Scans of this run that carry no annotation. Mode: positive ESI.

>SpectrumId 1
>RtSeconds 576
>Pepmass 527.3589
Product m/z  Height
105.0696  5
133.0632  18
135.0787  5
136.0780  7
151.0755  6
161.0612  18
162.0640  6
172.0645  4
179.0695  20
180.0720  7
189.0580  10
197.0772  11
207.0644  25
225.0775  100
226.0806  15
227.0818  7
243.0862  19
264.1233  6
265.2522  6
267.2382  5
281.2160  5
337.2033  6
355.2115  7
493.3746  4
524.3292  5
525.2802  5
525.3308  5
525.3892  5

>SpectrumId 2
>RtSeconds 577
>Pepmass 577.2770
Product m/z  Height
116.0433  6
147.0886  6
177.1309  6
184.0743  10
185.0670  6
201.1373  6
256.1839  6
265.2499  7
285.1733  6
289.2017  5
293.1539  6
311.2513  6
312.2640  8
317.2525  9
331.1934  4
337.1120  5
348.2263  5
367.2177  4
373.1906  7
390.2952  6
391.2630  5
447.1470  5
448.1527  5
465.1497  4
521.2161  18
522.4083  7
575.3618  7
577.2755  100

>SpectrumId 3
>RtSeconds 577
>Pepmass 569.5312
Product m/z  Height
99.0652  8
117.0749  6
149.0235  7
195.1200  8
205.0875  6
245.1184  6
303.2291  5
317.2485  12
318.2509  9
321.2215  6
325.0854  9
333.2834  9
335.2990  6
378.1947  5
393.2744  6
407.7341  9
551.5210  13
552.5150  10
566.3694  5
567.3237  12
569.5310  100

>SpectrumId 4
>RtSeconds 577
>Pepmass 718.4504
Product m/z  Height
109.0998  6
184.0748  46
260.1575  9
288.1605  8
334.1642  13
337.1833  9
374.1561  8
404.2438  8
430.2927  11
463.3026  7
486.2829  16
487.2814  7
543.2606  6
544.2967  12
545.2808  6
546.3039  10
577.5596  7
598.4022  17
599.4331  8
656.4059  10
658.4239  15
659.4302  6
661.4010  7
690.4669  10
715.4483  11
715.5624  7
716.4335  16
718.4478  100

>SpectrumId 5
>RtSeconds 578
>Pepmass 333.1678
Product m/z  Height
91.0547  7
109.0973  5
135.1169  6
150.0618  5
171.1500  7
175.1575  6
187.1404  7
189.1609  12
193.1994  6
200.0805  8
252.2349  7
290.1689  8
307.1318  7
313.1934  7
313.2721  8
317.2792  8
331.1573  11
331.2190  6
331.2605  16
333.1680  100

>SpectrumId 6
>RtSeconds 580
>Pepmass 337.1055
Product m/z  Height
95.0992  4
133.1079  4
219.2093  3
224.1275  5
283.1804  3
299.2349  4
303.3134  5
316.1830  4
319.3010  4
335.1835  8
335.2513  8
335.2904  5
337.1057  100

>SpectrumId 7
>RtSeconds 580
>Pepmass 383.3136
Product m/z  Height
109.0986  7
125.0046  8
125.0247  8
160.1199  9
184.0687  12
345.2508  9
347.2982  6
363.3781  8
367.2999  6
381.2870  9
383.3122  100

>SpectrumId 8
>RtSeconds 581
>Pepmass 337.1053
Product m/z  Height
123.1107  6
135.1155  6
139.0702  8
195.1698  5
279.2737  4
283.7245  7
299.2321  6
299.2780  6
318.2852  11
319.2868  8
335.1247  7
335.1775  7
335.2152  5
335.3021  9
337.1064  100

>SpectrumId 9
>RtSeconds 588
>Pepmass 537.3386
Product m/z  Height
104.1064  8
123.0797  5
125.0010  7
149.0553  6
157.1052  6
169.0929  6
185.0771  10
193.0470  12
202.1255  9
213.0724  7
251.2396  10
276.1154  11
277.1398  11
282.2802  6
284.3001  8
294.1257  12
297.1408  5
301.1387  7
301.2502  7
337.1064  7
373.3132  5
425.2112  7
472.7495  8
534.3733  5
535.3262  79
537.3405  100

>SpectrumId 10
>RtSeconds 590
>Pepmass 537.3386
Product m/z  Height
121.0618  9
147.1184  10
149.0588  9
163.0415  7
163.1187  9
167.0748  11
171.8457  9
177.1141  9
181.1158  10
195.0668  7
202.1329  10
204.1373  10
208.1315  8
209.1398  8
213.0751  14
250.1477  12
254.1404  10
262.1200  8
276.1239  34
283.2526  8
283.2861  8
294.1315  9
337.1181  9
384.2764  9
478.3284  7
535.3255  60
535.3947  8
537.3390  100

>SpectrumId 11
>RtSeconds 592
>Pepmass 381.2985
Product m/z  Height
100.0933  3
109.1020  2
119.0840  3
124.9949  3
159.1100  3
184.0710  6
340.3280  3
362.3812  4
363.2947  3
381.2982  100

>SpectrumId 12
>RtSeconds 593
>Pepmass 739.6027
Product m/z  Height
117.0698  2
135.1117  2
168.0765  2
177.0888  2
184.0740  11
219.1741  2
249.1443  3
292.2395  2
377.3001  2
378.3330  3
379.2776  1
381.2984  100
381.8481  2
382.3015  21
383.3046  8
384.3064  3
385.2350  8
531.3676  3
548.3185  1
557.9469  4
564.4615  2
602.4388  1
724.5435  3
726.5018  4
736.4613  4
736.5486  2
737.4460  2

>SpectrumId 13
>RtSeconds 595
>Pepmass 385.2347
Product m/z  Height
121.1000  8
124.9992  5
145.1033  7
184.0739  13
237.1869  7
329.1076  5
372.1871  6
382.3431  5
383.3070  15
385.2336  100

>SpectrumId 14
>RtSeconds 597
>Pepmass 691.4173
Product m/z  Height
98.9842  2
115.0887  5
161.0967  2
184.0741  10
186.0752  1
204.0882  2
247.2535  2
250.2443  2
279.1207  3
280.1205  2
333.1704  9
334.1609  3
336.1918  2
337.0997  3
338.1110  5
389.2770  2
446.1920  3
449.2857  1
521.3233  2
521.5045  1
549.4892  3
577.3882  2
633.4035  1
687.4653  4
689.4263  1
689.7590  2
691.4163  100

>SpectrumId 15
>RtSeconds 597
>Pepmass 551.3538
Product m/z  Height
104.1047  8
153.0699  5
154.0597  4
161.0562  4
161.0980  6
177.0901  4
179.0690  6
185.0818  12
197.0814  5
205.0807  4
218.1559  8
223.0973  4
225.0775  8
251.0915  13
269.1057  8
284.2967  8
315.2610  5
327.1029  5
363.1354  4
385.3152  13
419.1054  5
421.3069  5
437.2181  8
438.2182  5
439.3722  5
465.3393  4
549.3395  100
551.3558  77

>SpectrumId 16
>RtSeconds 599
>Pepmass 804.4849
Product m/z  Height
124.9980  6
162.1346  3
168.0786  19
176.1796  3
181.7801  3
183.9666  3
184.0739  100
185.0776  5
186.0699  2
314.1767  4
332.1922  4
337.1076  2
377.1825  2
378.1904  3
424.2325  3
430.2345  3
489.3197  4
490.3141  4
491.3344  3
510.3247  2
617.5735  3
745.4599  2
801.5400  3
801.5875  3
802.5031  3
802.6006  4
802.6469  4
804.4806  14

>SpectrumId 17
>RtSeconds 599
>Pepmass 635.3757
Product m/z  Height
159.0798  5
177.0947  5
187.0752  21
189.0906  7
205.0854  22
209.0794  11
211.0968  6
215.0730  10
223.0970  10
233.0820  36
234.0843  5
251.0923  58
252.0946  8
261.1484  5
269.1022  33
293.1734  5
307.1554  5
403.2085  6
404.2123  5
463.2310  9
464.2346  5
515.3337  12
519.2853  6
575.3532  12
576.3600  5
632.4100  15
633.4116  9
635.3751  100

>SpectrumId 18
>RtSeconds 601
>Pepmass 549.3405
Product m/z  Height
105.0692  3
133.0652  5
137.0606  2
151.0756  4
161.0608  17
162.0674  2
179.0704  9
180.0720  2
183.0663  3
184.0762  2
185.0788  2
189.0535  8
197.0814  3
207.0658  12
208.0717  3
219.1353  2
225.0762  17
226.0792  4
227.0900  2
321.1305  4
377.1916  9
433.2559  4
437.2161  5
439.2308  2
489.3190  9
490.3241  4
491.3274  2
549.3401  100

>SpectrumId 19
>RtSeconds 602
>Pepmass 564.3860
Product m/z  Height
174.0818  6
175.0830  6
184.0778  5
206.8966  6
212.1239  5
240.1261  6
241.1264  7
252.0880  7
258.1331  25
280.1133  8
322.2171  4
349.2480  4
352.2602  5
370.2550  21
371.2697  7
381.2933  5
392.2350  23
395.2441  4
482.3868  10
504.3647  8
505.3632  5
506.3779  4
527.3799  6
564.3864  100

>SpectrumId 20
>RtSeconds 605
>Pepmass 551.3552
Product m/z  Height
107.0851  5
133.0637  3
139.0754  18
149.0576  4
151.0416  3
159.0809  4
161.0607  5
167.0683  16
179.0713  6
183.0637  5
184.0713  4
185.0800  10
197.0770  3
207.0665  13
225.0764  22
318.1805  4
377.1974  6
379.2095  6
380.2175  5
437.2142  8
439.2307  9
440.2401  3
489.3198  6
491.3271  8
492.3358  4
548.3802  5
549.3400  83
551.3544  100

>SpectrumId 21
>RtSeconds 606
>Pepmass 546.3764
Product m/z  Height
109.0624  6
123.0462  4
137.0599  8
155.0678  5
165.0557  13
183.0645  21
185.0791  4
205.0497  5
207.0625  7
208.0649  4
243.0925  7
343.1717  8
347.2224  4
355.2175  10
376.1670  8
378.9648  6
432.2379  7
434.2532  16
435.2468  4
463.3042  8
467.3587  6
489.3181  5
490.3194  5
534.9810  5
535.8968  5
543.4274  7
544.3635  47
546.3753  100

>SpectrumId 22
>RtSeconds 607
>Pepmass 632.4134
Product m/z  Height
80.0293  5
104.1041  6
161.0977  8
211.0966  7
218.9802  6
224.1452  9
251.0871  7
261.1561  5
262.1431  8
266.1375  8
293.1707  8
303.1609  5
308.1497  5
336.2118  8
353.2674  6
433.2524  10
459.2894  5
460.2595  12
517.3317  6
520.2906  5
570.3681  6
570.4191  6
572.3956  19
573.3921  7
603.3322  5
629.4026  12
630.4027  22
632.4102  100

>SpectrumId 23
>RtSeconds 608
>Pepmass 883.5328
Product m/z  Height
123.9551  4
183.0531  4
184.0745  2
269.1892  4
416.1654  3
463.2989  4
465.3196  3
472.2361  4
527.2859  3
528.3252  3
544.3628  3
549.3364  4
551.3483  3
553.3522  4
579.3699  3
605.3492  5
622.6098  3
624.6128  4
881.5763  4
883.5350  100

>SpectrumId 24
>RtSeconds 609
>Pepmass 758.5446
Product m/z  Height
109.0666  12
124.0592  6
177.1071  9
178.1244  10
181.1538  6
184.0742  100
185.0724  11
190.1220  7
203.1150  6
208.1342  10
277.1053  8
290.2482  9
365.1935  8
430.3019  10
450.3446  7
462.3699  9
463.3025  7
464.3065  9
468.3247  8
576.5087  7
577.5602  11
578.4742  14
588.3625  9
624.4065  11
740.5336  46
741.5374  26
742.5292  8
756.6425  7

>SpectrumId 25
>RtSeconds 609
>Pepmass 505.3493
Product m/z  Height
165.0929  7
279.0928  7
281.0953  5
282.1141  4
363.2144  4
375.2078  4
391.2085  13
392.2201  8
393.2248  18
394.2325  5
435.2417  6
463.3607  13
502.4318  9
503.3340  34
503.3990  9
505.3477  100

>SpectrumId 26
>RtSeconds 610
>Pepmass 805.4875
Product m/z  Height
125.0009  3
150.0757  3
163.1140  5
168.0800  12
169.0869  4
184.0733  100
184.2263  3
185.0760  14
219.1768  3
337.1979  3
340.2579  3
380.2064  3
415.1700  6
465.3136  3
471.2357  9
515.3027  4
527.3006  3
550.4740  3
581.2332  3
582.2336  4
637.2913  5
678.3687  3
693.3691  4
753.5731  3
802.5014  4
802.5931  4
802.6510  3
803.6296  3

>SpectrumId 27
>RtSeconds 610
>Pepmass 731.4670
Product m/z  Height
184.0739  100
185.0800  18
254.1538  44
256.1394  17
260.1660  28
265.2554  17
272.1661  16
273.1474  18
282.1497  24
306.1697  40
307.1701  16
318.1690  38
325.1776  19
346.1667  61
347.1694  29
361.2175  18
390.2019  18
486.2704  16
500.2918  26
558.3085  16
560.3281  27
611.4057  28
620.3564  22
670.4326  51
671.4380  15
673.4455  17
702.5427  31
728.4891  32

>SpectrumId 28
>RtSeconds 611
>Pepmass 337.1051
Product m/z  Height
97.0740  6
97.1003  5
119.0871  5
151.1485  5
161.1318  5
226.2194  6
293.1695  4
317.2894  4
319.2984  9
320.3104  8
335.1877  4
335.2695  3
337.1049  100

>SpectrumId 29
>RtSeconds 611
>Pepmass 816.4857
Product m/z  Height
104.1163  8
168.0774  9
169.0878  9
184.0740  100
185.0760  14
298.1786  9
299.1849  12
308.1689  10
326.1719  16
327.1901  12
330.1575  8
332.1866  18
335.2505  9
372.1839  20
372.2199  8
381.2988  8
390.1911  18
392.2031  9
505.3460  13
564.4998  8
698.4648  8
756.4609  20
757.4788  9
758.4743  15
778.5462  9
813.5647  11
813.6599  8
816.4845  75

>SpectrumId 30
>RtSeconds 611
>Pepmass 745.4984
Product m/z  Height
184.0745  100
185.0763  11
206.1390  6
277.1532  13
299.1024  7
311.2927  11
325.2719  7
360.1429  9
379.2260  7
399.2242  8
400.2316  9
439.2492  8
490.3002  6
491.3544  6
492.3493  9
551.3640  10
563.5358  8
663.5046  10
664.4851  12
665.4999  7
685.4749  26
686.4717  8
741.5060  7
742.5863  10
743.4989  7
743.5754  7
743.9136  6
745.4984  57

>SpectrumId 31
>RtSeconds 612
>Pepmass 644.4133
Product m/z  Height
121.0130  9
153.0029  8
207.1406  8
228.1400  9
234.1483  40
241.1029  12
246.1495  14
256.1330  16
261.1109  9
262.1432  11
274.1443  13
280.1528  30
283.1169  8
284.1303  9
292.1552  9
302.1382  13
320.1492  31
321.1491  10
472.2660  15
473.2692  13
474.2795  23
532.2871  8
534.3024  25
535.3017  8
584.3931  33
585.3935  10
586.4080  25
644.4127  100

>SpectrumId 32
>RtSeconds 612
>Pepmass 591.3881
Product m/z  Height
147.1055  7
337.1083  5
353.1592  6
367.1287  8
387.7690  7
449.3921  9
478.2387  6
478.2786  10
479.2553  14
588.4011  6
589.3159  10
589.3661  6
589.4166  6
589.4772  8
591.3869  100

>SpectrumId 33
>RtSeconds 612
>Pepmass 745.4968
Product m/z  Height
124.9989  5
126.0585  5
147.1055  5
155.0915  6
184.0749  100
215.1325  5
277.1591  8
281.1707  5
286.1885  5
302.2129  6
333.2193  5
379.2216  10
439.2523  7
447.2903  6
491.3454  7
492.3457  7
529.3563  5
551.3723  8
563.5367  11
573.3467  7
663.4947  15
664.5043  6
685.4745  27
686.4808  8
687.4816  10
714.5124  5
742.5930  6
745.4955  60

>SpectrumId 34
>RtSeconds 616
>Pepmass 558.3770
Product m/z  Height
133.0645  5
163.1136  3
181.1238  6
182.1255  5
197.0847  3
199.0953  3
208.1320  3
217.1152  3
219.0713  2
236.1321  10
254.1382  5
257.1000  4
258.1021  2
273.1326  2
276.1213  4
281.2646  2
305.1732  3
318.1243  3
334.1308  7
335.1231  2
336.1391  3
388.2460  5
446.2524  13
447.2534  10
448.2606  6
466.3713  2
556.5425  3
558.3784  100

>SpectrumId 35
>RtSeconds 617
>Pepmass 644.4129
Product m/z  Height
133.0874  7
177.0883  8
205.0872  16
207.1387  8
216.1398  9
223.0964  26
234.1501  17
244.1339  17
256.1302  8
262.1473  17
263.1487  12
280.1550  14
281.1532  7
298.1640  8
414.2579  8
472.2644  11
474.2824  14
477.3183  13
478.3159  8
526.3846  9
532.2881  7
534.3126  11
584.3889  16
586.4091  31
587.4083  9
641.4468  16
642.4547  11
644.4139  100

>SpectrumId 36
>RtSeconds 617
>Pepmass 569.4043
Product m/z  Height
133.0687  8
135.0819  7
161.0575  31
163.0758  22
179.0687  11
180.0770  6
181.0507  38
181.0886  9
182.0522  6
182.0860  6
191.0745  13
207.0646  26
208.0619  7
209.0810  14
210.0843  7
223.0959  9
225.0803  9
235.0603  43
236.0630  6
253.0719  100
254.0746  20
271.0873  10
283.1191  10
309.1332  30
310.1387  9
327.1454  26
328.1447  11
566.3752  11

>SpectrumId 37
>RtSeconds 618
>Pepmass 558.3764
Product m/z  Height
133.0999  4
163.1066  4
179.0719  4
190.1227  11
197.0824  8
199.0982  3
207.0655  4
208.1334  8
216.1022  4
234.1088  3
236.1304  17
252.1201  3
254.1380  19
255.1463  4
257.0963  3
290.1358  4
303.1567  3
305.1741  12
334.1263  8
337.1488  4
386.2251  4
388.2450  11
389.2529  5
446.2496  12
447.2621  6
448.2639  5
500.3695  7
558.3771  100

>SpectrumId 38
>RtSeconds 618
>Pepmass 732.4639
Product m/z  Height
159.0784  7
184.0764  23
185.0758  8
242.1563  6
244.1582  6
257.2263  5
258.1489  5
262.1199  5
270.1440  9
288.1620  8
306.1697  12
309.1326  5
324.1861  6
325.1853  7
339.2934  5
347.1666  5
466.2919  5
477.3200  22
537.3441  5
560.3163  8
586.2868  5
612.4189  10
613.4140  6
672.4491  19
729.4276  6
729.5007  7
730.4463  27
732.4638  100

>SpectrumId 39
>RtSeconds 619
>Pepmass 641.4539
Product m/z  Height
216.1388  38
232.1350  14
234.1488  28
235.1362  21
242.1204  18
244.1342  28
260.1306  14
262.1442  35
274.1462  16
278.1388  20
280.1541  52
298.1672  20
302.1330  20
340.1716  28
360.1420  18
365.1937  18
392.2784  16
414.2598  14
452.3046  21
472.2678  26
474.2814  55
477.3173  61
526.3881  20
534.3067  18
584.3902  14
586.4075  32
639.4351  25
641.4527  100

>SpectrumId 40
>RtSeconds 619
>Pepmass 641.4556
Product m/z  Height
121.0113  12
137.0058  13
171.1137  10
207.1411  10
216.1393  32
234.1507  10
235.1354  19
244.1328  18
260.1310  16
262.1436  31
280.1552  39
290.1883  10
298.1655  18
333.1620  9
335.1897  9
340.1743  11
357.1855  12
361.2216  9
414.2588  12
452.2945  11
472.2606  10
474.2863  9
477.3169  46
478.3192  13
526.3876  12
586.4095  44
639.4348  10
641.4517  100

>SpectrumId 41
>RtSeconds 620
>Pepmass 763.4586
Product m/z  Height
125.0026  11
184.0742  100
259.1033  6
287.0937  11
306.1534  7
311.2607  7
361.2125  8
477.3201  62
478.3206  12
531.2885  10
577.5179  6
577.5576  17
578.5587  9
588.3469  8
591.3110  7
600.4516  7
643.4152  12
651.2499  6
700.4719  8
701.4827  15
703.4518  11
745.5723  8
760.4951  35
760.5795  36
761.5003  12
761.5876  28
761.6907  10
763.4582  48

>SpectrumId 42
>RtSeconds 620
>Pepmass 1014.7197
Product m/z  Height
171.0651  1
197.0803  3
198.0900  1
236.1280  2
254.1394  2
365.1989  2
388.2457  2
446.2485  1
448.2601  3
448.2954  1
449.2765  1
477.3179  19
478.3222  6
479.3314  2
498.3507  1
500.3686  6
501.3744  1
558.3771  17
559.3781  6
560.3927  100
561.3955  36
562.3949  8
563.3550  22
564.3610  4
565.3674  3
566.3781  1

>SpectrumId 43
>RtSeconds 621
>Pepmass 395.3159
Product m/z  Height
97.0613  7
107.0490  8
125.0591  17
125.1427  4
126.0653  5
133.0805  4
135.0434  14
135.1201  3
153.0558  100
154.0589  7
155.1990  4
171.0673  51
172.0722  5
204.1824  4
251.1229  5
353.2793  3
377.3381  7
393.2094  9
393.3090  7
395.3105  7

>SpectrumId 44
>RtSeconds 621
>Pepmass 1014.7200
Product m/z  Height
197.0817  2
236.1266  1
254.1393  2
386.2314  1
448.2674  2
477.3201  14
478.3224  6
498.3559  1
500.3731  5
501.3736  1
558.3768  13
559.3866  3
560.3932  100
561.3959  42
562.3994  7
563.3579  9
564.3585  4
565.3722  1

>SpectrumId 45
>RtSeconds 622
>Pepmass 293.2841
Product m/z  Height
107.0837  5
113.0984  10
123.0819  7
137.1381  6
165.1749  7
191.1816  8
237.2163  6
245.1985  7
255.2653  12
275.2932  6
278.2556  5
291.1920  6
291.2306  9
291.2696  25
293.2847  100

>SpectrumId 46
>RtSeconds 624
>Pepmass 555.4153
Product m/z  Height
145.0995  8
163.1077  6
181.1203  8
190.1226  18
191.1122  12
208.1331  12
232.1325  6
234.1154  18
236.1280  30
237.1360  8
252.1257  5
254.1409  43
257.1058  6
278.7574  6
279.1578  22
303.1542  7
331.1638  6
366.2623  25
388.2504  6
391.2827  62
392.2849  20
426.2891  7
443.2845  13
448.2682  7
500.3708  6
553.3454  7
553.3944  7
555.4125  100

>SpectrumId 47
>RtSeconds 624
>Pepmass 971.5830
Product m/z  Height
184.0771  11
259.1709  11
260.1743  13
301.1691  9
351.1774  6
369.2028  8
383.2163  8
403.1692  6
444.2385  12
458.2631  6
517.2642  6
519.3625  9
561.4023  6
659.4582  25
660.4685  9
733.4228  6
734.4353  9
735.4500  7
898.5245  7
916.5354  6
927.5870  6
938.4940  8
938.5875  35
939.5991  26
940.5940  9
967.6324  9
968.6246  6
971.5814  100

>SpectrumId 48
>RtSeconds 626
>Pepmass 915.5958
Product m/z  Height
125.0003  5
136.0449  5
184.0741  7
195.8849  4
203.1084  9
204.1084  6
259.1701  100
260.1721  15
261.1794  3
364.0849  4
391.2834  3
413.2650  13
520.3861  4
521.3444  3
523.3415  3
525.3547  3
534.2918  6
544.8987  5
577.3687  3
639.4275  5
803.4622  7
804.4775  4
835.5536  3
859.5647  3
860.5226  5
861.5735  3
897.5926  5
913.6060  3

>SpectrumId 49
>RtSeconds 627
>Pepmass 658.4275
Product m/z  Height
201.1300  2
219.1387  5
228.1382  8
229.1377  2
230.1520  2
246.1487  14
247.1400  2
256.1337  4
265.1421  2
274.1444  13
275.1487  4
292.1549  9
293.1595  3
310.1653  5
314.1346  4
374.1591  3
426.2614  6
427.2624  3
434.1792  2
486.2828  10
487.2877  4
538.3887  5
539.3826  2
546.3027  4
547.3149  4
598.4052  10
599.4146  3
658.4310  100

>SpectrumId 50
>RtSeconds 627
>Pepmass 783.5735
Product m/z  Height
171.0058  5
184.0741  19
185.0761  3
279.1613  2
301.1414  17
302.1451  2
315.0916  2
349.7854  2
391.2291  2
391.2818  61
392.2862  24
393.2989  63
394.3017  22
395.3001  4
397.3082  2
398.3069  2
413.1946  2
413.2671  100
414.2702  24
415.2722  8
431.2757  2
550.3444  2
584.9396  1
586.4172  2
603.5362  1
780.5796  2
781.6030  2
783.5744  2

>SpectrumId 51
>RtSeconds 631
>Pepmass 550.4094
Product m/z  Height
147.1175  6
157.1029  5
159.1142  4
173.0811  4
174.1273  19
175.1124  17
192.1363  3
193.1241  4
197.1284  4
202.1229  42
203.1265  8
220.1338  22
221.1185  8
225.1230  14
230.1186  6
243.1337  4
248.1291  100
249.1298  22
250.1426  4
266.1396  89
267.1419  17
309.2527  5
337.2493  8
355.2583  5
378.2659  24
379.2667  9
421.3117  5
467.3866  4

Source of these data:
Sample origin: Tunicata
Mass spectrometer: Bruker Maxis qTOF
Preparation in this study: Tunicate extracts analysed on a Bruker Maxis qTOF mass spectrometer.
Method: Bruker Maxis qTOF
Material: tunicate extract
Setting: South Africa marine collection
Data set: South African Tunicate Collection
